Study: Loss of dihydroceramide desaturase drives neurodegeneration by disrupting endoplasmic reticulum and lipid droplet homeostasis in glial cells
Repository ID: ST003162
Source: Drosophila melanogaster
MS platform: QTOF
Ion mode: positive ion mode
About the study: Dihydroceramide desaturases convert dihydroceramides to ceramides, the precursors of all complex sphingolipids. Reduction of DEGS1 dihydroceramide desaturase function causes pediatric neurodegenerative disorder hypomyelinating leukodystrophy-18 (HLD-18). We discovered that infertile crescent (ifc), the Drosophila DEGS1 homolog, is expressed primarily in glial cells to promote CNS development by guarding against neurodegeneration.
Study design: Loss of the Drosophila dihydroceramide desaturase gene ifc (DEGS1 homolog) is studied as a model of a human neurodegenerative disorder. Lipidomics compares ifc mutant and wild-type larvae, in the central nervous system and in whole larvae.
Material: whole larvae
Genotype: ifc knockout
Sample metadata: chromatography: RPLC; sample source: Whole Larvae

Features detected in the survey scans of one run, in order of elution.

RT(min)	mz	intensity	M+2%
4.85	595.318	2.0e3	-
4.86	395.276	3.8e3	-
4.86	85.028	2.3e3	-
4.88	341.269	5.3e3	-
4.88	422.325	1.5e3	-
4.89	396.897	4.2e3	-
4.89	390.321	2.1e3	-
4.90	573.410	2.6e3	-
4.90	372.275	2.4e3	-
4.90	634.452	9.1e3	11
4.92	494.298	3.3e3	-
4.94	266.244	2.5e3	-
4.94	439.365	1.8e3	-
4.95	551.897	1.7e3	-
4.97	551.396	3.4e3	-
4.98	504.353	3.4e3	-
4.99	590.426	8.0e3	10
5.00	403.233	5.4e3	-
5.00	425.214	4.2e3	-
5.00	432.273	2.5e3	-
5.00	441.189	2.1e3	-
5.00	448.247	1.6e3	-
5.01	410.290	4.9e3	-
5.02	490.339	2.1e3	-
5.03	529.383	4.1e3	-
5.04	85.076	3.1e3	-
5.04	453.229	2.7e3	-
5.05	420.323	3.3e3	-
5.05	332.965	1.7e3	-
5.08	546.400	7.4e3	9
5.08	296.294	2.5e3	-
5.09	372.348	3.9e3	-
5.09	996.704	1.5e3	-
5.10	507.370	4.8e3	-
5.12	313.274	2.0e3	-
5.13	272.259	2.2e3	-
5.16	952.677	2.7e3	18
5.17	342.336	2.1e3	-
5.18	485.356	5.4e3	-
5.18	502.374	5.3e3	-
5.18	445.372	2.6e3	-
5.19	227.206	1.4e3	-
5.20	444.368	7.8e3	-
5.24	908.651	4.2e3	24
5.24	518.322	5.0e3	-
5.24	408.322	2.2e3	-
5.25	463.343	5.7e3	-
5.26	184.073	1.5e3	-
5.29	458.348	4.6e3	-
5.30	483.415	1.5e3	-
5.31	864.625	6.6e3	16
5.32	441.330	5.2e3	-
5.34	367.285	1.7e3	-
5.36	520.315	1.8e3	-
5.38	414.322	4.1e3	-
5.38	445.371	1.7e3	-
5.39	419.317	3.0e3	-
5.39	820.599	7.5e3	12
5.42	439.389	3.1e3	-
5.43	266.928	1.4e3	-
5.45	275.259	1.9e3	-
5.47	370.296	2.4e3	-
5.48	110.009	3.2e3	-
5.48	228.232	1.8e3	-
5.50	314.273	2.4e3	-
5.51	398.366	2.2e3	-
5.53	498.257	2.0e3	-
5.53	476.275	9.1e3	-
5.53	674.217	2.2e3	-
5.53	436.283	1.9e3	-
5.53	850.181	1.7e3	-
5.53	630.256	1.6e3	-
5.54	652.237	4.9e3	-
5.54	313.274	3.4e3	-
5.54	97.076	3.4e3	-
5.54	907.578	1.9e3	-
5.54	828.200	1.5e3	-
5.55	289.238	6.7e3	-
5.55	171.138	3.1e3	-
5.57	414.358	7.5e3	-
5.57	306.264	3.3e3	-
5.57	340.295	1.7e3	-
5.58	478.301	1.8e3	-
5.61	368.352	1.9e3	-
5.62	502.292	1.7e3	-
5.63	339.290	2.7e3	-
5.63	439.389	2.7e3	-
5.64	572.452	1.4e3	-
5.65	298.274	1.4e3	-
5.66	113.081	1.4e3	-
5.71	544.337	2.9e3	-
5.71	412.865	2.4e3	-
5.75	360.363	5.3e3	-
5.78	346.332	3.7e3	-
5.86	439.213	2.0e3	-
5.88	240.229	1.7e3	-
5.89	502.316	1.4e3	-
5.91	415.362	2.2e3	-
5.92	546.364	2.7e3	-
5.93	414.358	6.5e3	-
5.97	408.272	9.5e3	-
5.97	424.246	3.6e3	-
5.97	84.044	1.4e3	-
5.98	487.410	1.9e3	-
6.01	678.253	2.4e3	-
6.01	88.087	1.9e3	-
6.02	339.290	1.8e3	-
6.02	340.295	1.4e3	-
6.04	383.363	1.6e3	-
6.05	615.395	1.6e3	-
6.07	528.314	1.6e3	-
6.07	111.087	1.5e3	-
6.07	171.102	3.5e3	-
6.07	614.391	3.4e3	-
6.07	91.054	2.7e3	-
6.08	337.202	9.6e3	5
6.08	133.101	5.4e3	-
6.08	149.096	3.9e3	-
6.08	434.846	2.1e3	-
6.09	189.112	7.6e3	-
6.09	625.396	2.7e3	-
6.12	228.232	1.7e3	-
6.13	548.344	3.3e3	-
6.14	594.841	2.8e3	-
6.22	214.919	2.7e3	-
6.22	439.213	2.1e3	-
6.26	236.902	1.8e3	-
6.27	407.337	2.6e3	-
6.28	453.228	2.3e3	-
6.29	429.319	2.8e3	-
6.32	583.324	1.7e3	-
6.36	350.327	1.5e3	-
6.37	510.356	1.6e3	-
6.39	526.315	2.0e3	-
6.39	343.147	1.7e3	-
6.39	440.374	1.6e3	-
6.40	464.430	2.4e3	-
6.40	288.916	1.4e3	-
6.41	57.070	2.2e3	-
6.41	363.311	8.6e3	-
6.41	450.415	2.2e3	-
6.42	385.293	5.1e3	-
6.42	113.081	1.6e3	-
6.42	311.256	1.4e3	-
6.43	195.123	1.4e3	-
6.44	289.275	2.4e3	-
6.44	306.301	2.3e3	-
6.46	355.242	1.9e3	-
6.50	369.257	2.6e3	-
6.51	450.262	2.1e3	-
6.52	434.288	6.8e3	-
6.52	406.389	2.9e3	-
6.52	113.081	1.5e3	-
6.53	420.404	1.9e3	-
6.55	341.267	4.8e3	-
6.59	576.322	1.7e3	-
6.60	590.337	3.1e3	-
6.65	292.285	7.6e3	-
6.65	297.241	6.7e3	-
6.65	597.333	2.7e3	-
6.68	632.394	4.6e3	-
6.70	548.301	3.7e3	-
6.70	531.274	3.5e3	-
6.71	618.379	4.3e3	-
6.71	633.398	2.3e3	-
6.73	240.229	1.6e3	-
6.75	116.075	1.4e3	-
6.75	352.321	2.0e3	-
6.78	428.373	2.0e3	-
6.80	297.083	2.8e3	-
6.80	207.033	1.4e3	-
6.80	485.113	3.1e3	26
6.80	371.102	2.5e3	-
6.80	501.087	2.0e3	49
6.80	446.121	1.4e3	-
6.81	463.131	8.3e3	33
6.81	480.157	4.0e3	-
6.81	445.120	2.5e3	-
6.81	570.458	1.4e3	-
6.82	223.064	3.5e3	-
6.82	281.052	1.6e3	-
6.87	369.384	1.7e3	-
6.92	453.229	2.7e3	-
6.92	526.431	1.6e3	-
6.93	241.222	3.0e3	-
6.98	565.411	1.4e3	-
6.99	113.080	1.4e3	-
7.00	623.349	1.9e3	-
7.07	543.399	1.5e3	-
7.13	430.384	8.8e3	-
7.15	521.384	1.8e3	-
7.15	136.063	1.8e3	-
7.16	431.390	2.6e3	-
7.17	522.329	2.9e3	-
7.20	439.213	2.0e3	-
7.21	358.274	3.0e3	-
7.22	591.459	1.8e3	-
7.24	527.292	5.3e3	13
7.24	359.273	6.0e3	11
7.24	400.379	2.8e3	-
